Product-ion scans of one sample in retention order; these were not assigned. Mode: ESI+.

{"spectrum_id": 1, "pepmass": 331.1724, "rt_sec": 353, "ms2": [[48.073, 192], [105.066, 111], [107.050, 136], [109.069, 177], [120.099, 210], [121.064, 232], [121.096, 155], [122.081, 103], [122.106, 133], [123.077, 151], [127.013, 291], [135.111, 192], [138.937, 103], [139.014, 55], [149.097, 221], [157.815, 118], [167.117, 192], [171.994, 206], [187.019, 173], [200.109, 181], [219.043, 999], [219.258, 77], [220.049, 155], [227.068, 140], [233.213, 107], [240.270, 472], [241.275, 195], [243.078, 136], [249.131, 66], [275.091, 140], [299.138, 118], [317.117, 77], [320.169, 88]]}

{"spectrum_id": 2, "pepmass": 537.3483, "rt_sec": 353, "ms2": [[120.084, 99], [144.055, 62], [154.136, 60], [155.064, 70], [156.072, 80], [186.086, 178], [188.071, 99], [199.094, 76], [199.122, 72], [200.095, 97], [217.068, 70], [238.955, 70], [241.058, 93], [261.041, 80], [280.231, 72], [287.140, 80], [289.076, 93], [320.301, 76], [325.257, 74], [338.318, 76], [353.138, 64], [369.228, 68], [387.006, 72], [407.437, 81], [410.000, 118], [429.147, 99], [436.156, 66], [453.945, 58], [465.230, 70], [466.244, 101], [467.904, 70], [480.254, 87], [487.109, 64], [505.334, 80], [527.262, 56], [537.341, 999]]}

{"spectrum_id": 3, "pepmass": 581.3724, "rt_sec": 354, "ms2": [[98.975, 745], [119.857, 609], [120.121, 271], [141.051, 694], [156.077, 559], [171.056, 542], [172.893, 508], [186.087, 660], [233.158, 609], [247.081, 508], [248.155, 846], [250.897, 355], [271.138, 779], [283.208, 474], [298.171, 525], [309.085, 880], [321.117, 542], [334.940, 694], [348.862, 999], [353.157, 474], [357.152, 508], [366.133, 186], [371.158, 474], [447.223, 677], [467.074, 372], [470.992, 406], [478.041, 474], [493.424, 559], [505.204, 440], [509.297, 542], [510.295, 203], [525.358, 626], [579.344, 576]]}

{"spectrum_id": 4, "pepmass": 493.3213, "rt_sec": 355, "ms2": [[147.864, 796], [155.069, 515], [160.018, 687], [165.009, 577], [170.972, 999], [173.076, 500], [190.957, 609], [200.100, 781], [223.978, 671], [224.005, 656], [232.912, 547], [243.118, 515], [248.077, 531], [283.251, 593], [286.992, 890], [307.219, 624], [308.050, 609], [313.992, 577], [322.864, 562], [353.165, 515], [357.156, 687], [361.218, 640], [370.867, 687], [375.114, 468], [401.142, 749], [406.181, 484], [409.674, 858], [414.842, 577], [419.163, 593], [421.219, 624], [431.236, 562], [437.183, 577], [444.141, 531], [454.221, 515], [461.319, 562], [491.340, 656]]}

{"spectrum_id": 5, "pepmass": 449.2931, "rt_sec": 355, "ms2": [[112.049, 142], [149.045, 166], [198.878, 142], [224.085, 113], [225.055, 206], [227.210, 202], [240.142, 162], [243.065, 138], [261.022, 105], [277.009, 142], [290.859, 146], [303.078, 117], [311.764, 218], [323.229, 89], [331.044, 109], [333.184, 166], [337.053, 138], [337.157, 194], [338.168, 121], [350.999, 190], [354.239, 81], [356.306, 138], [382.221, 85], [382.766, 69], [383.159, 113], [383.748, 53], [387.226, 113], [401.158, 101], [403.154, 53], [405.163, 133], [420.178, 101], [424.181, 125], [426.127, 129], [447.292, 85], [449.290, 999]]}

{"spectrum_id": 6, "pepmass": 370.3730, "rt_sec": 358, "ms2": [[46.066, 67], [74.070, 55], [95.097, 85], [100.113, 234], [101.950, 59], [121.109, 53], [123.117, 77], [141.827, 53], [141.847, 70], [142.159, 999], [143.164, 138], [149.135, 72], [160.994, 59], [161.017, 59], [175.064, 55], [186.892, 60], [191.086, 69], [202.181, 192], [205.018, 53], [210.125, 57], [227.126, 56], [228.141, 76], [252.998, 59], [264.273, 55], [279.160, 52], [324.328, 63], [333.831, 67], [334.879, 60], [356.194, 52]]}

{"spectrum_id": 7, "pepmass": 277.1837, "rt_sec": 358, "ms2": [[85.980, 407], [98.857, 389], [103.054, 371], [117.070, 601], [118.073, 310], [125.095, 362], [128.055, 398], [128.062, 380], [130.083, 486], [131.082, 884], [134.100, 371], [138.070, 416], [142.070, 486], [144.091, 601], [145.065, 398], [147.090, 310], [147.112, 345], [149.028, 354], [152.078, 318], [159.084, 769], [159.118, 707], [163.076, 362], [167.915, 362], [168.088, 442], [169.104, 433], [173.134, 442], [177.095, 460], [178.060, 407], [179.105, 345], [180.103, 336], [196.001, 389], [201.136, 433], [219.131, 389], [221.114, 495], [235.167, 999], [240.987, 310]]}

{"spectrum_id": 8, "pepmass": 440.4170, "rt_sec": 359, "ms2": [[81.982, 53], [102.091, 208], [103.094, 46], [123.009, 43], [123.114, 89], [128.106, 43], [138.096, 51], [184.170, 48], [188.880, 63], [198.057, 42], [207.219, 48], [215.128, 44], [227.039, 41], [240.242, 61], [251.080, 51], [255.082, 43], [263.058, 41], [274.831, 44], [279.153, 46], [279.216, 42], [280.932, 42], [283.263, 999], [284.262, 79], [285.204, 48], [285.265, 47], [300.290, 105], [302.282, 60], [303.120, 44], [311.188, 43], [325.771, 64], [340.140, 46], [340.318, 825], [341.029, 56], [341.321, 201], [367.338, 87], [391.125, 43]]}

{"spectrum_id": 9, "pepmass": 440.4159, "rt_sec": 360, "ms2": [[102.092, 265], [109.098, 105], [128.100, 96], [129.109, 109], [131.086, 92], [143.013, 90], [173.129, 111], [175.006, 107], [178.018, 101], [184.165, 118], [184.205, 107], [185.019, 83], [185.119, 83], [187.006, 103], [231.105, 83], [233.146, 96], [234.863, 126], [237.061, 88], [262.175, 109], [281.042, 96], [283.263, 999], [284.268, 173], [300.288, 130], [309.831, 86], [313.210, 92], [317.341, 143], [319.195, 94], [325.182, 90], [340.262, 126], [340.316, 744], [341.325, 175], [342.324, 92], [367.346, 116], [371.212, 86], [391.133, 88], [401.166, 90]]}

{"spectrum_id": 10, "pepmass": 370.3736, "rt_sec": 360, "ms2": [[52.027, 152], [55.031, 40], [94.122, 80], [99.043, 99], [100.067, 152], [100.113, 478], [101.115, 120], [125.026, 131], [128.071, 110], [130.934, 118], [142.160, 999], [143.163, 125], [143.187, 21], [152.075, 53], [160.994, 77], [170.978, 93], [195.024, 120], [201.124, 128], [202.181, 238], [203.182, 136], [205.897, 125], [205.917, 99], [252.169, 43], [259.100, 128], [268.862, 80], [278.313, 93], [296.144, 43], [320.822, 83], [328.186, 110], [357.047, 102], [357.099, 120], [368.174, 77]]}

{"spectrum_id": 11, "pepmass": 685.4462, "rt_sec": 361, "ms2": [[103.937, 276], [133.099, 258], [188.932, 276], [230.851, 207], [232.921, 126], [254.066, 189], [263.107, 320], [264.931, 176], [298.945, 182], [318.821, 308], [336.213, 276], [348.026, 264], [351.122, 258], [365.289, 314], [370.898, 270], [372.168, 270], [374.098, 276], [387.206, 195], [419.179, 258], [420.178, 176], [425.778, 264], [432.291, 364], [452.776, 295], [468.301, 251], [475.291, 138], [495.270, 258], [531.108, 377], [554.022, 320], [566.392, 245], [583.390, 339], [593.728, 145], [648.286, 251], [674.554, 176], [682.432, 251], [683.437, 195], [685.438, 999]]}

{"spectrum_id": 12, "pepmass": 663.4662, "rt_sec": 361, "ms2": [[107.969, 203], [123.980, 214], [141.092, 337], [157.171, 262], [174.199, 224], [184.135, 299], [226.952, 235], [251.057, 262], [259.885, 246], [284.204, 187], [317.160, 214], [323.233, 214], [349.293, 283], [359.688, 214], [364.756, 219], [366.136, 219], [383.143, 224], [383.183, 230], [388.292, 203], [396.108, 246], [426.283, 182], [432.055, 235], [438.837, 219], [439.192, 433], [440.208, 283], [459.808, 187], [463.254, 182], [495.262, 999], [496.279, 593], [496.440, 182], [497.274, 219], [551.324, 566], [551.425, 305], [552.326, 262], [607.387, 187], [608.421, 219]]}

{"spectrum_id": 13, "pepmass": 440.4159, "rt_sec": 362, "ms2": [[60.960, 241], [102.086, 407], [119.090, 226], [133.062, 216], [136.994, 236], [150.091, 151], [157.095, 130], [166.860, 186], [170.216, 201], [173.079, 186], [179.154, 226], [188.878, 221], [205.888, 176], [214.991, 246], [246.118, 261], [248.202, 166], [260.065, 216], [266.169, 125], [281.796, 186], [283.262, 156], [283.922, 115], [284.253, 216], [287.238, 141], [290.893, 256], [300.289, 221], [333.220, 161], [339.363, 141], [340.316, 999], [341.235, 251], [341.321, 346], [344.848, 166], [359.427, 176], [365.151, 196], [385.352, 151], [401.174, 181], [410.129, 161]]}

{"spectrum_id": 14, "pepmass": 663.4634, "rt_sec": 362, "ms2": [[147.982, 248], [185.030, 242], [190.852, 355], [196.874, 230], [216.157, 219], [220.947, 349], [285.016, 272], [289.940, 195], [301.936, 225], [314.063, 284], [327.085, 396], [328.083, 213], [374.086, 213], [383.145, 278], [384.133, 236], [394.363, 213], [405.820, 236], [420.745, 260], [428.331, 207], [432.390, 301], [439.158, 195], [439.204, 360], [440.197, 639], [447.712, 254], [462.992, 307], [495.268, 999], [496.142, 337], [496.277, 627], [497.249, 284], [498.241, 266], [501.806, 296], [551.324, 396], [552.326, 497], [607.390, 349], [608.400, 195], [631.261, 213]]}

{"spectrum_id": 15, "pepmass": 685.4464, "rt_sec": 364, "ms2": [[141.049, 438], [153.066, 494], [158.970, 404], [160.951, 471], [166.051, 505], [243.152, 438], [260.113, 415], [271.138, 438], [276.165, 483], [283.915, 527], [334.999, 382], [363.245, 415], [380.965, 325], [384.134, 280], [400.867, 404], [402.239, 438], [406.301, 258], [407.200, 393], [410.194, 572], [433.297, 247], [434.914, 404], [459.470, 438], [487.065, 314], [495.832, 595], [497.420, 393], [521.497, 516], [557.254, 359], [557.292, 359], [593.475, 370], [598.309, 314], [601.029, 505], [620.417, 269], [625.299, 404], [666.431, 505], [681.471, 382], [683.426, 999]]}

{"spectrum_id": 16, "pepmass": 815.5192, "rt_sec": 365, "ms2": [[199.090, 149], [214.126, 100], [243.115, 117], [251.193, 91], [271.151, 103], [319.188, 103], [369.362, 103], [371.143, 97], [375.180, 100], [387.904, 94], [392.823, 88], [402.104, 105], [414.223, 97], [415.893, 76], [420.219, 141], [466.176, 100], [466.700, 126], [469.473, 108], [536.677, 120], [556.903, 82], [566.648, 73], [579.153, 82], [595.329, 105], [604.450, 79], [650.143, 114], [667.013, 111], [685.445, 103], [729.379, 103], [730.416, 73], [735.357, 105], [739.297, 126], [754.379, 79], [774.514, 100], [811.009, 76], [812.875, 144], [815.517, 999]]}

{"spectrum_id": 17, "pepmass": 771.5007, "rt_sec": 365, "ms2": [[135.000, 867], [175.958, 773], [183.043, 678], [184.189, 716], [243.112, 999], [259.119, 848], [265.158, 697], [321.121, 792], [355.233, 829], [357.156, 848], [360.931, 792], [371.159, 980], [380.201, 810], [410.001, 716], [412.802, 678], [414.908, 829], [454.769, 716], [458.234, 641], [463.095, 848], [492.302, 716], [510.835, 810], [523.289, 678], [526.751, 697], [549.912, 716], [579.723, 660], [584.790, 810], [601.137, 924], [615.114, 792], [646.345, 829], [679.001, 735], [685.351, 641], [685.432, 754], [686.453, 735], [688.259, 754], [699.504, 660], [734.095, 660]]}

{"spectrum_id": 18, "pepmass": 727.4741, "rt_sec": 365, "ms2": [[185.832, 414], [186.085, 528], [199.092, 471], [212.875, 585], [221.089, 459], [226.937, 436], [250.853, 517], [271.158, 379], [300.113, 448], [312.893, 379], [331.207, 436], [332.937, 585], [335.127, 585], [344.900, 574], [360.270, 505], [360.867, 391], [384.388, 746], [399.904, 414], [419.183, 402], [432.983, 459], [445.290, 402], [514.864, 414], [529.884, 436], [552.262, 425], [595.101, 597], [601.323, 436], [641.383, 459], [648.910, 459], [660.398, 482], [685.438, 999], [685.520, 391], [686.409, 815], [700.468, 425], [703.310, 689], [723.446, 402], [725.910, 528]]}

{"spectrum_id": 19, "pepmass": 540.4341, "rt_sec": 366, "ms2": [[87.046, 90], [94.016, 59], [95.088, 85], [102.092, 232], [103.102, 58], [123.118, 179], [124.122, 147], [124.926, 58], [131.036, 85], [134.998, 85], [186.095, 80], [187.148, 75], [203.063, 82], [208.019, 66], [225.922, 61], [233.785, 85], [234.031, 77], [241.866, 61], [245.885, 62], [251.096, 75], [261.090, 62], [266.176, 72], [269.267, 62], [283.266, 567], [284.262, 145], [299.910, 75], [300.292, 153], [301.127, 62], [301.283, 66], [323.079, 96], [339.213, 59], [340.322, 999], [341.325, 433], [343.342, 67], [361.896, 61], [374.899, 66]]}

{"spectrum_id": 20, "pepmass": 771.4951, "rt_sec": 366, "ms2": [[113.022, 77], [140.079, 73], [140.138, 59], [155.067, 61], [156.072, 64], [186.098, 64], [207.984, 73], [236.936, 73], [246.111, 69], [270.912, 64], [273.114, 59], [279.150, 59], [279.183, 58], [288.921, 55], [292.906, 56], [310.237, 59], [316.187, 89], [317.164, 55], [337.218, 61], [359.205, 56], [393.151, 56], [420.231, 95], [435.018, 56], [454.319, 64], [460.264, 58], [517.125, 64], [523.267, 58], [572.353, 86], [604.254, 67], [626.112, 59], [636.377, 56], [639.107, 55], [678.649, 55], [685.372, 84], [713.587, 78], [771.487, 999]]}

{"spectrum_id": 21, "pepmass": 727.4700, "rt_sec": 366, "ms2": [[124.080, 74], [199.111, 55], [228.126, 61], [244.124, 50], [252.966, 70], [287.147, 81], [301.131, 53], [334.078, 47], [354.899, 49], [368.296, 56], [375.211, 47], [397.242, 114], [399.184, 52], [443.859, 52], [447.371, 56], [461.145, 47], [475.304, 53], [488.288, 55], [532.972, 68], [534.968, 52], [569.860, 70], [600.098, 71], [601.410, 59], [601.649, 55], [608.101, 67], [621.047, 58], [622.129, 52], [641.347, 65], [642.613, 49], [680.423, 49], [685.440, 118], [686.432, 65], [686.495, 59], [698.736, 74], [724.335, 65], [727.462, 999]]}

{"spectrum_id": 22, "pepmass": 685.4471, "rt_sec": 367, "ms2": [[111.042, 115], [117.085, 97], [126.997, 79], [142.051, 79], [155.079, 107], [156.179, 81], [186.082, 79], [200.101, 87], [218.078, 83], [271.158, 85], [280.192, 83], [293.953, 83], [301.141, 81], [306.195, 93], [313.217, 79], [315.196, 91], [347.178, 113], [352.111, 103], [358.971, 85], [365.171, 95], [409.163, 103], [411.110, 81], [436.215, 81], [492.956, 105], [518.311, 107], [529.266, 79], [556.696, 83], [575.872, 81], [597.313, 204], [605.238, 79], [621.920, 97], [639.383, 97], [682.912, 99], [682.949, 113], [683.431, 999], [685.443, 702]]}

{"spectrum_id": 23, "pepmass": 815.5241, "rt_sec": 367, "ms2": [[159.963, 215], [259.071, 392], [271.846, 244], [280.869, 252], [301.131, 229], [301.829, 207], [322.900, 237], [323.025, 370], [324.952, 259], [325.193, 407], [371.166, 511], [398.830, 192], [409.018, 207], [414.891, 178], [448.795, 200], [468.727, 192], [477.089, 318], [496.786, 289], [520.752, 274], [528.772, 229], [537.369, 237], [538.382, 296], [554.754, 229], [567.345, 333], [585.575, 178], [598.042, 229], [598.397, 311], [604.347, 318], [661.647, 281], [670.420, 207], [685.421, 244], [692.720, 237], [706.528, 170], [757.992, 266], [813.470, 200], [815.515, 999]]}

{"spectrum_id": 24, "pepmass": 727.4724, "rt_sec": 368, "ms2": [[117.085, 202], [155.067, 197], [171.062, 328], [199.083, 207], [226.955, 252], [229.098, 267], [243.113, 232], [245.121, 212], [246.106, 182], [259.129, 182], [287.144, 308], [301.136, 197], [341.912, 197], [355.939, 212], [363.086, 187], [363.344, 232], [371.163, 187], [383.055, 187], [391.684, 247], [404.875, 192], [435.228, 363], [445.089, 182], [451.304, 202], [451.380, 182], [464.236, 242], [464.888, 222], [478.882, 197], [527.181, 232], [545.088, 237], [641.339, 272], [645.093, 293], [673.578, 252], [685.438, 999], [685.870, 262], [687.451, 197], [699.247, 207]]}

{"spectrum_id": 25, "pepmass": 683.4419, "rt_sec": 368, "ms2": [[82.094, 31], [82.993, 35], [127.042, 32], [141.080, 38], [155.066, 65], [159.116, 41], [190.114, 41], [199.086, 30], [201.071, 33], [215.082, 35], [257.140, 31], [262.108, 31], [302.151, 34], [303.190, 37], [323.917, 33], [331.164, 34], [363.169, 33], [374.256, 38], [392.701, 34], [394.948, 38], [404.899, 35], [405.175, 87], [435.221, 60], [439.209, 32], [495.275, 30], [496.249, 31], [498.241, 33], [501.210, 41], [557.323, 34], [597.327, 174], [598.350, 44], [624.186, 35], [626.769, 48], [664.281, 31], [680.880, 35], [683.435, 999]]}

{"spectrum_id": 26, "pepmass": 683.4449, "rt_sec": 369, "ms2": [[124.888, 432], [141.049, 313], [153.096, 350], [171.060, 358], [183.096, 320], [184.884, 335], [188.072, 298], [199.097, 484], [227.132, 365], [233.067, 358], [243.158, 358], [301.134, 298], [328.076, 313], [331.167, 298], [337.188, 417], [340.302, 350], [341.331, 343], [383.131, 365], [398.957, 335], [406.185, 365], [419.209, 440], [419.248, 328], [435.216, 410], [439.211, 477], [467.939, 365], [479.888, 320], [495.271, 380], [496.274, 462], [500.777, 380], [551.304, 365], [551.379, 388], [558.754, 358], [572.152, 358], [597.325, 999], [598.331, 470], [680.350, 328]]}

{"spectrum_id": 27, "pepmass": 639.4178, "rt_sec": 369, "ms2": [[128.042, 28], [141.054, 37], [142.058, 39], [152.987, 29], [155.067, 31], [157.078, 34], [167.001, 29], [179.005, 28], [199.106, 40], [200.112, 30], [201.079, 31], [215.091, 39], [216.105, 39], [218.225, 29], [226.961, 32], [257.114, 29], [259.122, 29], [263.116, 41], [271.150, 56], [297.069, 29], [301.138, 60], [303.131, 31], [307.125, 39], [315.179, 31], [353.292, 32], [385.333, 30], [397.071, 30], [514.277, 34], [540.312, 29], [547.656, 34], [552.524, 31], [553.298, 72], [554.286, 41], [567.331, 31], [596.320, 31], [639.408, 999]]}

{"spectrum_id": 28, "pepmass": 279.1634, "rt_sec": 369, "ms2": [[73.923, 33], [93.028, 41], [107.050, 44], [112.114, 39], [120.991, 53], [121.029, 171], [122.029, 45], [124.948, 57], [128.139, 65], [148.947, 56], [148.977, 54], [149.024, 999], [149.127, 23], [149.195, 23], [150.025, 104], [156.080, 44], [165.892, 52], [168.930, 41], [172.112, 54], [174.901, 50], [184.121, 61], [205.016, 24], [207.113, 42], [209.148, 33], [230.087, 53], [251.149, 40], [257.149, 56], [275.167, 65], [277.248, 24]]}

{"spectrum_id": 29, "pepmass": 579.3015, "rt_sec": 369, "ms2": [[69.959, 122], [131.913, 66], [149.040, 71], [174.796, 95], [188.061, 76], [244.056, 100], [279.060, 83], [279.113, 66], [291.097, 110], [300.951, 69], [301.141, 999], [302.146, 372], [303.051, 149], [305.144, 113], [305.199, 100], [325.071, 115], [327.966, 69], [331.152, 71], [351.144, 83], [357.182, 71], [363.120, 98], [375.157, 95], [377.164, 100], [377.234, 137], [380.880, 91], [385.020, 81], [386.189, 100], [397.214, 71], [411.937, 98], [413.834, 162], [414.782, 71], [456.077, 71], [474.996, 113], [531.140, 76], [576.369, 86], [577.387, 78]]}

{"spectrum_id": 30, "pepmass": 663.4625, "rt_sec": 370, "ms2": [[104.062, 162], [133.088, 260], [145.029, 144], [147.084, 148], [149.030, 202], [155.097, 184], [170.978, 180], [251.048, 267], [252.049, 191], [289.212, 202], [307.111, 148], [310.855, 133], [326.799, 162], [327.079, 133], [327.227, 184], [328.081, 166], [349.130, 151], [376.141, 159], [380.736, 141], [383.140, 999], [385.129, 144], [385.157, 137], [400.867, 173], [423.501, 155], [428.043, 144], [439.203, 696], [440.200, 361], [495.265, 815], [495.394, 137], [496.273, 346], [514.110, 206], [528.717, 148], [551.325, 826], [552.322, 256], [607.379, 227], [622.327, 159]]}

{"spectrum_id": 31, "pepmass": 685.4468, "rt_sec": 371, "ms2": [[102.094, 142], [120.084, 101], [142.055, 118], [186.076, 118], [200.913, 123], [243.114, 123], [246.087, 99], [265.011, 101], [317.915, 93], [325.824, 115], [327.065, 101], [340.311, 206], [347.157, 101], [349.810, 136], [369.783, 131], [391.045, 123], [404.469, 139], [408.253, 93], [435.221, 93], [438.107, 104], [446.029, 93], [465.466, 136], [497.735, 112], [515.053, 126], [538.047, 96], [552.336, 118], [555.916, 104], [557.287, 104], [597.315, 174], [598.357, 115], [642.002, 96], [674.708, 126], [675.815, 123], [680.562, 101], [683.437, 999], [683.695, 120]]}

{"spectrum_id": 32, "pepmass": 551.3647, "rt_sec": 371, "ms2": [[112.051, 454], [126.070, 427], [127.036, 363], [141.051, 372], [157.081, 427], [166.944, 354], [171.061, 463], [185.076, 363], [196.076, 354], [207.978, 409], [215.094, 409], [218.071, 881], [227.203, 436], [235.858, 418], [243.885, 354], [259.109, 345], [270.064, 409], [271.150, 445], [288.143, 836], [293.986, 427], [330.291, 481], [347.124, 372], [420.471, 354], [423.386, 363], [424.456, 427], [426.221, 363], [450.183, 372], [451.793, 381], [453.932, 454], [465.250, 999], [466.248, 536], [466.824, 381], [479.273, 372], [486.038, 363], [495.008, 345], [549.818, 445]]}

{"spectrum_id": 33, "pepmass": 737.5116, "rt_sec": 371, "ms2": [[155.074, 77], [217.089, 89], [240.024, 121], [274.121, 96], [280.058, 79], [337.188, 77], [344.175, 56], [346.117, 70], [353.973, 103], [371.154, 77], [374.093, 105], [387.182, 70], [391.296, 79], [402.862, 77], [403.182, 96], [407.162, 112], [407.284, 68], [408.084, 100], [417.257, 91], [441.727, 91], [455.303, 119], [460.277, 63], [486.279, 96], [487.988, 56], [494.879, 79], [499.548, 114], [510.794, 103], [511.977, 82], [515.876, 72], [528.781, 72], [590.908, 68], [638.829, 124], [648.443, 65], [650.812, 112], [734.282, 61], [737.501, 999]]}

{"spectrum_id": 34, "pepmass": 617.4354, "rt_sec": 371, "ms2": [[102.004, 746], [102.092, 533], [142.934, 586], [188.916, 346], [194.130, 573], [218.157, 626], [233.921, 519], [261.852, 440], [288.927, 679], [290.258, 693], [291.232, 480], [319.152, 333], [339.095, 506], [340.904, 559], [343.064, 493], [350.257, 440], [368.937, 306], [394.038, 639], [410.847, 320], [419.170, 466], [419.232, 413], [421.276, 400], [421.819, 506], [424.074, 506], [443.209, 386], [452.945, 453], [457.301, 480], [478.807, 280], [484.118, 519], [492.765, 493], [493.176, 559], [503.242, 506], [583.745, 386], [584.168, 426], [611.378, 999], [617.431, 426]]}

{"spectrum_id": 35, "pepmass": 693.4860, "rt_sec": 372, "ms2": [[131.157, 624], [197.120, 687], [214.150, 952], [228.186, 562], [229.942, 437], [234.854, 718], [239.085, 609], [245.083, 531], [260.155, 873], [292.906, 999], [302.147, 577], [308.938, 577], [341.235, 733], [354.183, 546], [360.122, 671], [360.935, 764], [363.355, 453], [370.932, 577], [379.824, 531], [397.019, 811], [413.251, 546], [418.882, 609], [419.190, 905], [444.295, 827], [445.933, 577], [472.250, 531], [487.434, 671], [506.817, 702], [516.039, 531], [593.058, 671], [629.897, 453], [634.671, 546], [639.262, 484], [648.879, 468], [678.477, 484], [686.312, 562]]}

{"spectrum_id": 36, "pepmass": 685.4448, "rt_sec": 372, "ms2": [[136.082, 79], [158.962, 119], [205.081, 84], [215.093, 121], [233.112, 87], [244.124, 112], [246.094, 131], [256.116, 92], [271.148, 84], [291.154, 84], [292.235, 99], [293.206, 72], [301.162, 104], [303.138, 87], [348.899, 77], [392.772, 149], [403.706, 82], [407.264, 94], [407.297, 79], [414.210, 109], [419.513, 77], [424.792, 77], [428.105, 79], [435.371, 99], [489.828, 109], [503.292, 87], [509.738, 79], [549.791, 94], [589.148, 129], [611.413, 89], [644.400, 109], [678.249, 74], [681.664, 74], [683.435, 441], [683.801, 74], [685.439, 999]]}

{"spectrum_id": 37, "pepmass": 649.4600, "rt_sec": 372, "ms2": [[163.914, 35], [187.150, 41], [219.117, 26], [238.922, 35], [258.159, 30], [269.067, 40], [280.995, 23], [321.239, 29], [336.078, 24], [345.239, 26], [363.237, 41], [368.342, 30], [371.151, 30], [383.654, 30], [383.771, 26], [412.143, 26], [415.159, 36], [421.178, 28], [430.344, 34], [448.766, 32], [450.361, 28], [472.834, 26], [473.760, 32], [477.219, 24], [481.243, 26], [483.262, 32], [486.784, 29], [488.815, 29], [497.900, 35], [533.454, 27], [575.141, 26], [576.292, 30], [604.390, 27], [630.891, 25], [643.526, 28], [649.451, 999]]}

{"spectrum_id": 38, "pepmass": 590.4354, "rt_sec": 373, "ms2": [[121.072, 940], [131.086, 705], [133.085, 646], [142.062, 725], [165.062, 548], [165.087, 685], [189.036, 666], [199.064, 705], [204.933, 685], [227.117, 685], [232.921, 568], [247.209, 842], [248.133, 940], [248.206, 823], [262.320, 783], [271.148, 842], [287.151, 568], [291.229, 783], [300.927, 431], [306.891, 431], [322.199, 529], [353.921, 646], [385.977, 646], [405.030, 783], [440.811, 725], [447.245, 999], [458.848, 940], [509.244, 588], [513.082, 588], [536.317, 490], [543.258, 627], [569.366, 470], [570.231, 548], [571.224, 431], [576.435, 588], [583.395, 705]]}

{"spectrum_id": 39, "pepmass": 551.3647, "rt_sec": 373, "ms2": [[77.892, 280], [95.047, 252], [111.042, 387], [112.049, 448], [117.070, 219], [127.038, 355], [139.007, 243], [140.082, 257], [142.062, 611], [153.022, 303], [155.063, 219], [156.075, 448], [171.062, 999], [172.072, 439], [185.079, 243], [186.087, 252], [188.075, 294], [190.160, 243], [199.094, 518], [217.071, 229], [218.081, 490], [244.124, 238], [246.116, 308], [271.155, 331], [287.152, 341], [303.140, 243], [304.161, 303], [307.160, 247], [334.875, 243], [354.314, 229], [363.321, 229], [412.475, 257], [425.234, 434], [465.243, 732], [479.263, 481], [549.198, 261]]}

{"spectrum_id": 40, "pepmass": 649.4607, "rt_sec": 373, "ms2": [[92.058, 929], [158.965, 648], [170.099, 596], [211.078, 596], [276.890, 578], [294.875, 789], [296.195, 824], [300.327, 999], [306.940, 806], [312.052, 771], [314.931, 666], [332.305, 684], [336.002, 596], [337.104, 578], [339.099, 684], [343.991, 455], [345.232, 561], [352.365, 824], [360.232, 613], [360.319, 491], [361.165, 894], [367.872, 718], [379.212, 473], [425.277, 701], [431.724, 648], [456.204, 561], [472.354, 543], [481.250, 526], [482.255, 526], [491.036, 491], [493.252, 771], [497.824, 543], [576.440, 561], [595.436, 473], [617.689, 701], [647.445, 526]]}

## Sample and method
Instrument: maXis
Preparation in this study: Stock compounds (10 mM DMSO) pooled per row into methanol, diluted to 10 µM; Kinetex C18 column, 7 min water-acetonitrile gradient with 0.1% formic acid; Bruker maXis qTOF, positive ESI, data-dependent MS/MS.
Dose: 10 µM
Run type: standard
Extract: methanol
Project: NIH Pharmacologically Active Library
